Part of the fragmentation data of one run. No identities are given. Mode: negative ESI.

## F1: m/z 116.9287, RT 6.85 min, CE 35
> {99.925, 1000}
> {116.928, 867}
> {73.029, 141}
> {59.014, 21}

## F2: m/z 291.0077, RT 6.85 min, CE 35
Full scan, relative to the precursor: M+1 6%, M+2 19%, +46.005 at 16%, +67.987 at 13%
> {186.998, 1000}
> {166.992, 642}
> {116.995, 421}
> {207.005, 334}
> {230.988, 105}
> {250.994, 86}
> {291.007, 72}
> {232.984, 67}
> {182.987, 63}
> {271.001, 63}
> {202.993, 54}
> {92.996, 49}
> {270.982, 47}
> {204.989, 47}

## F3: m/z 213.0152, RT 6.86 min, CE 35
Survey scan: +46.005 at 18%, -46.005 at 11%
> {197.991, 1000}
> {192.990, 622}
> {213.015, 389}
> {116.995, 186}
> {144.990, 149}
> {172.985, 118}
> {173.002, 104}
> {152.996, 103}
> {164.997, 98}
> {169.122, 53}
> {80.014, 52}
> {149.149, 49}
> {94.870, 44}
> {206.938, 42}

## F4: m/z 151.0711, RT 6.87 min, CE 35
> {88.067, 1000}
> {106.077, 922}
> {86.051, 397}
> {151.070, 338}
> {107.050, 218}
> {75.005, 50}
> {111.005, 43}
> {90.999, 40}
> {133.060, 37}
> {130.994, 35}
> {54.999, 34}
> {137.170, 23}
> {66.928, 22}
> {102.999, 21}

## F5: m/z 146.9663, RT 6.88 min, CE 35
> {61.988, 1000}
> {68.995, 45}
> {58.959, 44}
> {102.949, 37}
> {127.000, 20}

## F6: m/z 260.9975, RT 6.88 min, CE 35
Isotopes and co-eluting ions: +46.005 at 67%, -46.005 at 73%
> {154.992, 1000}
> {220.983, 552}
> {104.995, 449}
> {170.987, 188}
> {102.933, 164}
> {192.989, 135}
> {260.997, 115}
> {221.003, 108}
> {146.923, 100}
> {59.013, 96}
> {130.939, 92}
> {128.996, 83}
> {152.995, 81}
> {151.000, 70}

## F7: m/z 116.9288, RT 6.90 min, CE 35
> {99.925, 1000}
> {116.928, 854}
> {73.029, 130}
> {66.999, 21}

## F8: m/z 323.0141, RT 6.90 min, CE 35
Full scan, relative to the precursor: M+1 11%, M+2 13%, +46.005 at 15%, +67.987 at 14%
> {178.992, 1000}
> {198.998, 891}
> {219.004, 512}
> {239.011, 188}
> {128.995, 136}
> {242.988, 96}
> {283.000, 93}
> {214.993, 90}
> {282.982, 89}
> {262.994, 82}
> {192.989, 81}
> {222.981, 81}
> {259.017, 68}
> {303.008, 66}

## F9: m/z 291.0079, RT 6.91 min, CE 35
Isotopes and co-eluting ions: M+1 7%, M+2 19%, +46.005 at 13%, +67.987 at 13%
> {186.999, 1000}
> {166.992, 707}
> {116.995, 389}
> {207.005, 314}
> {92.995, 100}
> {202.993, 92}
> {230.988, 90}
> {250.994, 85}
> {271.000, 79}
> {204.989, 74}
> {291.006, 63}
> {210.982, 56}
> {270.983, 53}
> {182.987, 53}

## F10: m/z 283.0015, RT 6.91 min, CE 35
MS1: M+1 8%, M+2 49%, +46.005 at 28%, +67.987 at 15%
> {194.987, 1000}
> {214.993, 824}
> {283.000, 683}
> {222.982, 674}
> {166.992, 650}
> {128.995, 648}
> {242.988, 598}
> {262.994, 400}
> {178.992, 374}
> {179.012, 327}
> {116.995, 289}
> {156.990, 286}
> {198.999, 243}
> {154.992, 196}

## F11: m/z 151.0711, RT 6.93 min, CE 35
> {88.067, 1000}
> {106.077, 890}
> {151.070, 353}
> {86.051, 343}
> {107.050, 75}
> {111.005, 35}
> {133.060, 33}
> {123.045, 26}
> {90.999, 23}
> {109.041, 23}
> {130.995, 22}

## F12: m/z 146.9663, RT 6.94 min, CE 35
> {61.988, 1000}
> {58.959, 58}
> {68.995, 48}
> {102.948, 30}
> {56.943, 23}
> {99.005, 21}
> {78.999, 21}

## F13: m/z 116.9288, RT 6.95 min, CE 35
> {99.925, 1000}
> {116.928, 870}
> {73.029, 133}
> {66.999, 22}

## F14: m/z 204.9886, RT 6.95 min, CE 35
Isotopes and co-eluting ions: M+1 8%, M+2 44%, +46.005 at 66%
> {116.995, 1000}
> {204.989, 452}
> {164.996, 392}
> {185.002, 157}
> {68.995, 149}
> {144.990, 95}
> {92.995, 74}
> {154.992, 62}
> {137.001, 61}
> {125.873, 43}
> {66.999, 39}
> {70.994, 37}
> {94.994, 35}
> {128.996, 33}

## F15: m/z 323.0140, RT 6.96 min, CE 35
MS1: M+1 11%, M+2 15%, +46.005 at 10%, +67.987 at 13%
> {178.992, 1000}
> {198.998, 835}
> {219.004, 558}
> {239.011, 228}
> {262.994, 170}
> {194.987, 120}
> {222.982, 103}
> {235.000, 96}
> {128.995, 95}
> {242.988, 83}
> {192.989, 82}
> {323.013, 80}
> {303.008, 70}
> {259.018, 66}

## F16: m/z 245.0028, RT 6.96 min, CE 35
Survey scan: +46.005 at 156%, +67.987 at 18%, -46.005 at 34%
> {204.989, 1000}
> {224.996, 375}
> {245.003, 207}
> {156.990, 136}
> {128.996, 135}
> {176.996, 135}
> {180.989, 121}
> {154.992, 113}
> {68.995, 76}
> {184.985, 68}
> {178.992, 63}
> {90.999, 60}
> {197.002, 47}
> {140.995, 41}

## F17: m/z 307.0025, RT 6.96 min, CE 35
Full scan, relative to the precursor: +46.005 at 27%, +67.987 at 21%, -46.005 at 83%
> {182.987, 1000}
> {173.003, 980}
> {102.957, 911}
> {94.995, 875}
> {152.996, 860}
> {154.992, 848}
> {128.997, 834}
> {307.002, 807}
> {202.993, 796}
> {266.988, 780}
> {116.996, 748}
> {170.987, 669}
> {286.994, 579}
> {246.982, 555}

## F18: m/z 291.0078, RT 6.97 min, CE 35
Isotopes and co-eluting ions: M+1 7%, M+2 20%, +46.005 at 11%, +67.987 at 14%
> {186.998, 1000}
> {166.992, 790}
> {116.995, 406}
> {207.004, 355}
> {92.995, 108}
> {270.981, 99}
> {291.007, 91}
> {182.987, 85}
> {230.988, 84}
> {270.999, 81}
> {250.993, 79}
> {204.989, 76}
> {202.993, 65}
> {210.982, 61}

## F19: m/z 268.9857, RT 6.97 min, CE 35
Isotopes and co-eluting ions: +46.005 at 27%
> {268.984, 1000}
> {116.995, 814}
> {248.979, 494}
> {182.987, 448}
> {154.992, 418}
> {164.996, 260}
> {220.983, 212}
> {248.996, 207}
> {209.003, 203}
> {188.996, 179}
> {152.996, 147}
> {140.996, 141}
> {132.990, 135}
> {144.991, 125}

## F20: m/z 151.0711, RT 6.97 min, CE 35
> {88.067, 1000}
> {106.077, 841}
> {86.051, 354}
> {151.070, 327}
> {103.000, 41}
> {111.005, 37}
> {107.050, 36}
> {130.994, 31}
> {90.999, 29}
> {142.115, 21}

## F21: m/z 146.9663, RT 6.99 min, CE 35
> {61.988, 1000}
> {68.995, 61}
> {102.948, 46}
> {58.959, 38}
> {99.005, 29}
> {78.999, 24}

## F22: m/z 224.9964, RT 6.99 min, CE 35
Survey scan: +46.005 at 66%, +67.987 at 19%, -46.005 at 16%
> {204.989, 1000}
> {116.995, 270}
> {224.996, 230}
> {164.996, 180}
> {128.995, 151}
> {185.002, 124}
> {154.992, 107}
> {92.995, 98}
> {156.990, 95}
> {68.995, 95}
> {176.996, 92}
> {130.992, 80}
> {59.014, 42}
> {184.985, 38}

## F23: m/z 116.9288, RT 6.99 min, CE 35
> {99.925, 1000}
> {116.928, 846}
> {73.029, 124}
> {66.999, 21}

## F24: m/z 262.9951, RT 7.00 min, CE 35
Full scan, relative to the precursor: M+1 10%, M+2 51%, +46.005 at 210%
> {242.988, 1000}
> {194.987, 842}
> {222.982, 820}
> {128.996, 760}
> {262.994, 514}
> {166.992, 447}
> {116.995, 272}
> {214.993, 250}
> {222.999, 208}
> {156.991, 174}
> {178.992, 172}
> {149.002, 154}
> {202.993, 154}
> {92.996, 142}

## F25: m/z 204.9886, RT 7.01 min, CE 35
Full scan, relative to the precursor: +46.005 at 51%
> {116.995, 1000}
> {204.989, 767}
> {164.996, 411}
> {68.995, 208}
> {185.003, 156}
> {144.990, 125}
> {154.992, 100}
> {137.002, 77}
> {156.990, 69}
> {125.873, 66}
> {128.995, 62}
> {99.005, 57}
> {92.995, 48}
> {70.994, 46}

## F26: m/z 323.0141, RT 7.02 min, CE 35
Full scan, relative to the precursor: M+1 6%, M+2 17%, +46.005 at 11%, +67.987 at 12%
> {178.992, 1000}
> {198.998, 916}
> {219.004, 538}
> {239.011, 202}
> {262.994, 198}
> {242.988, 188}
> {194.987, 170}
> {128.995, 136}
> {323.013, 125}
> {283.000, 111}
> {192.989, 101}
> {214.993, 99}
> {222.982, 96}
> {303.008, 73}

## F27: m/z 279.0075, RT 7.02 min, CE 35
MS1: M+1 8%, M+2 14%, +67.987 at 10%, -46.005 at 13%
> {145.008, 1000}
> {68.995, 540}
> {112.985, 461}
> {209.004, 311}
> {104.995, 215}
> {125.002, 118}
> {170.987, 97}
> {238.993, 82}
> {92.995, 74}
> {218.987, 70}
> {279.006, 58}
> {168.991, 50}
> {190.992, 41}
> {259.000, 41}

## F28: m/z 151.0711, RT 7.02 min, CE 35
> {88.067, 1000}
> {106.077, 960}
> {86.051, 375}
> {151.070, 312}
> {111.005, 40}
> {133.060, 34}
> {90.998, 29}
> {130.994, 25}
> {136.115, 25}
> {107.050, 25}
> {109.040, 21}
> {81.034, 20}
> {72.094, 20}

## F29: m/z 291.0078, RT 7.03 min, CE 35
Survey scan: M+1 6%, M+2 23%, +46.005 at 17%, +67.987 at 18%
> {186.998, 1000}
> {166.992, 705}
> {207.004, 490}
> {116.995, 458}
> {230.988, 173}
> {250.994, 148}
> {270.982, 138}
> {271.000, 129}
> {291.006, 129}
> {202.992, 105}
> {128.996, 100}
> {92.996, 82}
> {210.982, 80}
> {108.990, 80}

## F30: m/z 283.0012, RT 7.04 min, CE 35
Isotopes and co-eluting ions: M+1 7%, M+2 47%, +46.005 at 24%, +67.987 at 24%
> {194.987, 1000}
> {242.987, 865}
> {222.982, 729}
> {128.995, 635}
> {283.000, 524}
> {214.993, 504}
> {166.992, 503}
> {262.994, 407}
> {156.990, 371}
> {178.992, 353}
> {116.995, 239}
> {159.006, 192}
> {198.998, 166}
> {179.012, 162}

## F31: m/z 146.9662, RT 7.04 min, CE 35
> {61.988, 1000}
> {68.995, 174}
> {102.948, 44}
> {58.959, 41}
> {59.013, 22}

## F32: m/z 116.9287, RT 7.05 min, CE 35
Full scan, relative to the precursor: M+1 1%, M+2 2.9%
> {99.925, 1000}
> {116.928, 894}
> {73.029, 118}
> {66.999, 21}
> {59.014, 21}

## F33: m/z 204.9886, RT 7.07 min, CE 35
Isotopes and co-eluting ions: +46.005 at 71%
> {116.995, 1000}
> {204.989, 512}
> {164.996, 464}
> {68.995, 173}
> {185.003, 118}
> {144.990, 113}
> {137.002, 86}
> {154.992, 82}
> {92.995, 63}
> {135.006, 53}
> {125.873, 43}
> {128.996, 33}
> {89.003, 30}
> {78.999, 26}

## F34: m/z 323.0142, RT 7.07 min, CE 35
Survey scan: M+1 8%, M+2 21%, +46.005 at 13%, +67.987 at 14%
> {198.998, 1000}
> {178.992, 932}
> {219.004, 682}
> {239.011, 243}
> {192.989, 169}
> {262.994, 155}
> {303.007, 141}
> {283.000, 139}
> {194.987, 137}
> {242.988, 135}
> {214.993, 115}
> {222.981, 111}
> {128.996, 109}
> {323.014, 92}

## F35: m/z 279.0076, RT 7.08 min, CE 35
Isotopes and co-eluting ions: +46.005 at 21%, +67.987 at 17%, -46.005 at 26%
> {145.008, 1000}
> {112.985, 396}
> {209.003, 346}
> {68.995, 312}
> {218.987, 189}
> {238.993, 170}
> {104.995, 164}
> {190.992, 122}
> {259.000, 106}
> {279.006, 99}
> {125.002, 87}
> {92.995, 87}
> {170.987, 80}
> {94.995, 65}

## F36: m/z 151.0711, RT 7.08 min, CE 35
> {88.067, 1000}
> {106.077, 936}
> {151.070, 376}
> {86.051, 295}
> {107.050, 109}
> {130.995, 41}
> {133.060, 41}
> {111.005, 29}
> {103.000, 20}

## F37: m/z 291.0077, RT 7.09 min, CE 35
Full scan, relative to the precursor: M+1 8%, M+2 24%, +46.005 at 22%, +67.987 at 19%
> {186.998, 1000}
> {166.992, 617}
> {207.004, 455}
> {116.995, 329}
> {230.988, 185}
> {270.981, 141}
> {250.993, 131}
> {202.992, 115}
> {291.006, 106}
> {204.989, 105}
> {270.999, 93}
> {227.011, 88}
> {92.995, 87}
> {210.981, 67}

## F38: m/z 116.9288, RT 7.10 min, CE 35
> {99.925, 1000}
> {116.928, 906}
> {73.029, 109}
> {59.013, 24}
> {66.999, 21}

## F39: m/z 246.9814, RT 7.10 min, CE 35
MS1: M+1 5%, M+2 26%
> {130.992, 1000}
> {246.980, 523}
> {178.992, 342}
> {180.989, 230}
> {206.987, 197}
> {118.992, 171}
> {226.993, 150}
> {140.995, 124}
> {198.998, 117}
> {68.995, 66}
> {128.995, 53}
> {92.995, 52}
> {176.997, 52}
> {207.006, 41}

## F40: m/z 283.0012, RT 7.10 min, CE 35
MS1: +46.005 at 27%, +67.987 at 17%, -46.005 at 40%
> {194.987, 1000}
> {242.987, 987}
> {222.982, 910}
> {128.995, 708}
> {283.000, 645}
> {166.992, 643}
> {262.994, 550}
> {214.993, 545}
> {178.992, 427}
> {156.990, 371}
> {116.995, 317}
> {132.990, 238}
> {159.005, 198}
> {198.999, 185}

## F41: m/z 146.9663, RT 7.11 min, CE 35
> {61.988, 1000}
> {68.995, 83}
> {58.959, 45}
> {102.948, 28}
> {56.943, 24}
> {127.000, 23}
> {99.005, 22}

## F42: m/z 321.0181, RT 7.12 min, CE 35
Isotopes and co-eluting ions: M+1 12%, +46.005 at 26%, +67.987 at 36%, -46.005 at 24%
> {216.989, 1000}
> {232.984, 648}
> {236.995, 619}
> {128.996, 608}
> {260.998, 486}
> {197.003, 448}
> {94.995, 444}
> {156.990, 439}
> {176.996, 436}
> {103.000, 387}
> {194.987, 377}
> {116.995, 333}
> {321.018, 327}
> {166.992, 323}

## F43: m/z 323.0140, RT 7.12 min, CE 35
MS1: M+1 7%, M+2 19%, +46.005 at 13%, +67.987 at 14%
> {198.998, 1000}
> {178.992, 917}
> {219.004, 657}
> {239.011, 224}
> {283.000, 179}
> {192.989, 168}
> {262.994, 140}
> {242.988, 130}
> {303.006, 123}
> {194.987, 115}
> {222.982, 108}
> {214.993, 106}
> {128.996, 100}
> {216.989, 74}

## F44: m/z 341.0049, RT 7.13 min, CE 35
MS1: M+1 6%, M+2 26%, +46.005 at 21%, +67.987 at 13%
> {216.989, 1000}
> {236.995, 513}
> {232.984, 131}
> {257.002, 123}
> {280.984, 112}
> {341.005, 105}
> {166.992, 83}
> {260.979, 73}
> {260.997, 69}
> {300.993, 62}
> {320.999, 50}
> {194.987, 47}
> {204.989, 47}
> {212.996, 46}

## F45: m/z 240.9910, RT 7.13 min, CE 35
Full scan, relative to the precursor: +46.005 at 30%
> {154.992, 1000}
> {220.984, 407}
> {192.989, 194}
> {240.991, 192}
> {104.996, 166}
> {92.995, 145}
> {142.992, 142}
> {200.997, 104}
> {116.996, 81}
> {152.996, 79}
> {170.987, 67}
> {221.003, 67}
> {137.002, 59}
> {197.154, 52}

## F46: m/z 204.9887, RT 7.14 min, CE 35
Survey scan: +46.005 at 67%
> {116.995, 1000}
> {204.989, 885}
> {164.996, 533}
> {144.990, 221}
> {68.995, 200}
> {185.003, 142}
> {137.002, 128}
> {154.992, 120}
> {128.995, 101}
> {156.990, 87}
> {125.873, 84}
> {99.005, 53}
> {135.006, 51}
> {92.995, 46}

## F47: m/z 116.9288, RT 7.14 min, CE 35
> {99.925, 1000}
> {116.928, 875}
> {73.029, 116}

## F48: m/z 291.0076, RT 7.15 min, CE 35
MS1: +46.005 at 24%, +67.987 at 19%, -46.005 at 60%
> {186.998, 1000}
> {166.992, 495}
> {207.004, 356}
> {116.995, 328}
> {230.988, 213}
> {270.981, 184}
> {291.006, 154}
> {204.989, 149}
> {250.994, 146}
> {270.999, 137}
> {202.992, 117}
> {210.982, 85}
> {130.992, 68}
> {222.997, 68}

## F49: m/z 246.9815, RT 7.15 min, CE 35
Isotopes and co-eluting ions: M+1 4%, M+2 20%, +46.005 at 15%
> {130.992, 1000}
> {178.992, 321}
> {246.981, 309}
> {180.989, 237}
> {206.987, 180}
> {226.993, 143}
> {140.995, 125}
> {198.998, 98}
> {128.995, 57}
> {68.995, 54}
> {118.992, 49}
> {92.995, 42}
> {187.001, 42}
> {176.997, 36}

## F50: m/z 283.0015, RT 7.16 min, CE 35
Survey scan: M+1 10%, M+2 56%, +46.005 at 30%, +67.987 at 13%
> {194.987, 1000}
> {242.987, 903}
> {222.981, 730}
> {128.995, 677}
> {283.000, 569}
> {166.992, 518}
> {262.994, 476}
> {214.992, 381}
> {178.992, 350}
> {156.990, 343}
> {116.995, 326}
> {132.990, 184}
> {198.998, 175}
> {202.992, 160}

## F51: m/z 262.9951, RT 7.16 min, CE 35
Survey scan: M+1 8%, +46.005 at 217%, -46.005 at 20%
> {242.988, 1000}
> {194.987, 815}
> {222.982, 692}
> {128.995, 519}
> {166.992, 462}
> {262.994, 336}
> {116.995, 310}
> {214.993, 286}
> {178.992, 208}
> {222.999, 206}
> {156.990, 205}
> {202.992, 151}
> {159.006, 143}
> {186.998, 141}

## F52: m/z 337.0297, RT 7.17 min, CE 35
> {232.983, 1000}
> {173.001, 921}
> {193.007, 858}
> {213.014, 726}
> {166.992, 552}
> {204.989, 470}
> {252.989, 403}
> {116.995, 340}
> {233.020, 309}
> {186.998, 228}
> {276.991, 222}
> {256.985, 210}
> {216.991, 209}
> {152.996, 201}

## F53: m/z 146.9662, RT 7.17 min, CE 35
> {61.988, 1000}
> {68.995, 73}
> {58.959, 50}
> {102.948, 38}

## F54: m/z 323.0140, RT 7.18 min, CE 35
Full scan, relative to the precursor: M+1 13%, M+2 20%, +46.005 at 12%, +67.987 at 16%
> {198.998, 1000}
> {178.992, 893}
> {219.004, 784}
> {192.989, 236}
> {239.011, 218}
> {242.988, 175}
> {262.994, 165}
> {323.013, 153}
> {283.000, 140}
> {303.006, 126}
> {216.989, 108}
> {282.981, 107}
> {194.987, 94}
> {214.992, 83}

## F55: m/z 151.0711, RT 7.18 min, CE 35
> {88.067, 1000}
> {106.077, 899}
> {151.070, 359}
> {86.051, 306}
> {133.060, 38}
> {107.050, 29}
> {109.041, 20}

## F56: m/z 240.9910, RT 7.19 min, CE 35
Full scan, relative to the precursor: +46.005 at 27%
> {154.992, 1000}
> {220.984, 499}
> {192.989, 189}
> {240.990, 173}
> {142.992, 119}
> {104.996, 94}
> {92.996, 83}
> {116.996, 76}
> {170.987, 75}
> {221.003, 69}
> {200.997, 59}
> {152.996, 52}
> {68.996, 43}
> {137.002, 41}

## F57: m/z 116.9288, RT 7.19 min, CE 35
> {99.925, 1000}
> {116.928, 864}
> {73.029, 103}

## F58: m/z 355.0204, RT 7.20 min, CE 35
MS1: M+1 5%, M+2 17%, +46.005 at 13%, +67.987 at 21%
> {210.998, 1000}
> {231.004, 911}
> {190.992, 874}
> {251.011, 390}
> {204.989, 217}
> {274.993, 158}
> {297.152, 141}
> {254.988, 133}
> {206.987, 131}
> {140.995, 127}
> {295.000, 122}
> {234.982, 119}
> {287.222, 101}
> {355.021, 86}

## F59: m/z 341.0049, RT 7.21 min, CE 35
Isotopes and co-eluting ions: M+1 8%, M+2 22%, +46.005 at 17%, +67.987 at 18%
> {216.989, 1000}
> {236.995, 590}
> {232.984, 152}
> {280.985, 151}
> {257.002, 147}
> {260.979, 81}
> {166.992, 81}
> {300.991, 78}
> {341.004, 63}
> {277.008, 60}
> {252.990, 57}
> {320.998, 53}
> {212.996, 50}
> {233.003, 49}

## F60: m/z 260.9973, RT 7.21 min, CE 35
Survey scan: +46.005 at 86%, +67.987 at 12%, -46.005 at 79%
> {154.992, 1000}
> {220.983, 682}
> {192.989, 314}
> {180.989, 282}
> {240.990, 213}
> {146.987, 179}
> {260.996, 174}
> {221.002, 156}
> {102.933, 122}
> {92.995, 110}
> {173.001, 104}
> {200.996, 103}
> {241.008, 101}
> {146.923, 82}

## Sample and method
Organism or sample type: Homo sapiens
Instrument: Thermo Orbitrap Fusion Lumos Tribrid
Sample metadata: clinical group: leukemia; material: pre-infusion CD19 CAR-T cells; method: reversed-phase negative mode; sample source: CAR-T cells; outcome: Long term responders
Dataset: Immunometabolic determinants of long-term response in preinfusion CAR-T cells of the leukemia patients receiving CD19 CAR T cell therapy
